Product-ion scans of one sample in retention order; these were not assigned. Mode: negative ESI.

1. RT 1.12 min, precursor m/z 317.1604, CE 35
57.9790 (0.261)  87.0076 (1.000)  99.0445 (0.359)  111.0400 (0.286)  113.0596 (0.614)  317.1600 (0.628)

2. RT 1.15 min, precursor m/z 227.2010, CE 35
73.0284 (0.037)  86.9129 (0.027)  91.0187 (0.023)  97.0649 (0.045)  110.9766 (0.030)  141.9530 (0.033)  165.0908 (0.045)  227.2015 (1.000)

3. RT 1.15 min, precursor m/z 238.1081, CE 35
94.0649 (0.457)  97.0649 (0.564)  106.0746 (0.332)  167.0573 (0.551)  194.1177 (0.976)  238.1085 (1.000)

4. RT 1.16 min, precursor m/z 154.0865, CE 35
52.7027 (0.112)  82.4009 (0.154)  105.0563 (0.153)  105.1942 (0.154)  111.0445 (0.179)  136.4437 (0.133)  154.0863 (1.000)

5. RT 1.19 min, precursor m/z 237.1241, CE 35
91.0769 (0.092)  143.8412 (0.046)  166.0535 (1.000)  199.1557 (0.053)  237.1246 (0.470)

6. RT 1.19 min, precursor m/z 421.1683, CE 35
91.0779 (0.105)  95.0883 (0.035)  166.0536 (1.000)  194.0249 (0.037)  220.2014 (0.037)  227.0824 (0.047)  257.0688 (0.038)

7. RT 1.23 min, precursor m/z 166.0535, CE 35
68.9946 (0.025)  79.9562 (0.344)  80.9640 (0.040)  166.0535 (1.000)

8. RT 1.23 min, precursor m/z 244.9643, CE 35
57.0335 (0.462)  60.9921 (1.000)  87.0078 (0.340)  91.0760 (0.369)  161.9028 (0.306)  166.0535 (0.369)

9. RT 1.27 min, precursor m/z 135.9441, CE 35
109.9410 (1.000)  135.9441 (0.666)

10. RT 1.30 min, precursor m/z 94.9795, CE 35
76.9689 (1.000)  94.9795 (0.379)

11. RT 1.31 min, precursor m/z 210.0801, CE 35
79.9564 (0.064)  166.0536 (1.000)

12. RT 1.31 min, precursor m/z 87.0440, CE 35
56.5436 (0.015)  57.4732 (0.013)  60.1295 (0.014)  62.4795 (0.015)  73.8591 (0.016)  87.0439 (1.000)

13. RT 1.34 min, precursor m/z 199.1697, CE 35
58.9927 (0.140)  68.9945 (0.184)  111.0801 (0.029)  128.9960 (0.850)  146.9862 (0.091)  155.1060 (0.057)  199.1696 (1.000)

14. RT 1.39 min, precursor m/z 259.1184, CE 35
59.0124 (0.234)  78.1110 (0.240)  87.0074 (1.000)  91.0773 (0.346)  259.1210 (0.322)

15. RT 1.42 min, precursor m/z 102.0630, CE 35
57.0333 (0.073)  60.9919 (0.753)  73.0285 (0.029)  91.0787 (0.024)  102.0630 (1.000)

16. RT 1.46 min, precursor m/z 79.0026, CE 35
52.1677 (0.020)  58.9926 (0.058)  60.9919 (1.000)  63.9612 (0.027)  64.8938 (0.022)  77.0413 (0.024)  78.9989 (0.046)

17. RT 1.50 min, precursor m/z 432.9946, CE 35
60.9919 (1.000)  212.6058 (0.022)  422.7184 (0.027)

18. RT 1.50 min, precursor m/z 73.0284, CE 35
62.5867 (0.017)  73.0283 (1.000)

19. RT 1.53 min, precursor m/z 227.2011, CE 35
66.0342 (0.035)  73.0283 (0.052)  80.9139 (0.025)  91.0782 (0.046)  193.0008 (0.033)  227.2014 (1.000)

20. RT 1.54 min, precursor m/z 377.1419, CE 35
91.0782 (0.037)  146.8674 (0.039)  166.0535 (1.000)  288.7449 (0.036)

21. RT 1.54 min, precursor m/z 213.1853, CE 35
91.0779 (0.092)  125.0593 (0.091)  213.1853 (1.000)

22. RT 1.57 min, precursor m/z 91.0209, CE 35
58.0049 (0.024)  59.0127 (0.090)  72.9918 (0.026)  74.9896 (1.000)  75.9609 (0.093)  91.0209 (0.199)

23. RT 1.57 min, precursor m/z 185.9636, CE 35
60.9918 (1.000)  69.0901 (0.317)  92.0493 (0.375)  115.9604 (0.919)

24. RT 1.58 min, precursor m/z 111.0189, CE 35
54.4134 (0.015)  69.3333 (0.016)  70.3530 (0.015)  74.9535 (0.018)  82.5197 (0.016)  102.7068 (0.017)  111.0189 (1.000)

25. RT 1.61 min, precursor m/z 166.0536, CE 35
68.9945 (0.022)  79.9562 (0.337)  80.9640 (0.032)  166.0536 (1.000)

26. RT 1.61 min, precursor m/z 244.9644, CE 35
57.0333 (0.379)  60.9919 (1.000)  75.0122 (0.260)  82.0063 (0.274)  87.0078 (0.298)  91.0782 (0.426)  113.1014 (0.362)  166.0530 (0.601)  199.7955 (0.280)

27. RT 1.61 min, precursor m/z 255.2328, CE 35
255.2329 (1.000)  255.2879 (0.005)

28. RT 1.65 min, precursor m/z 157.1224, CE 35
87.0074 (0.033)  95.0490 (0.032)  97.0902 (0.012)  113.0595 (0.086)  113.0963 (0.023)  139.0757 (0.013)  157.1226 (1.000)

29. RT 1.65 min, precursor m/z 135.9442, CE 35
109.9409 (1.000)  135.9441 (0.690)

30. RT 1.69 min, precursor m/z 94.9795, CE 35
76.9688 (1.000)  94.9795 (0.372)

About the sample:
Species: Mus musculus
Acquired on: Thermo Q Exactive Orbitrap
Material: primary NK cells from spleen
Treatment: IL-2 and IL-15 stimulation
Dataset: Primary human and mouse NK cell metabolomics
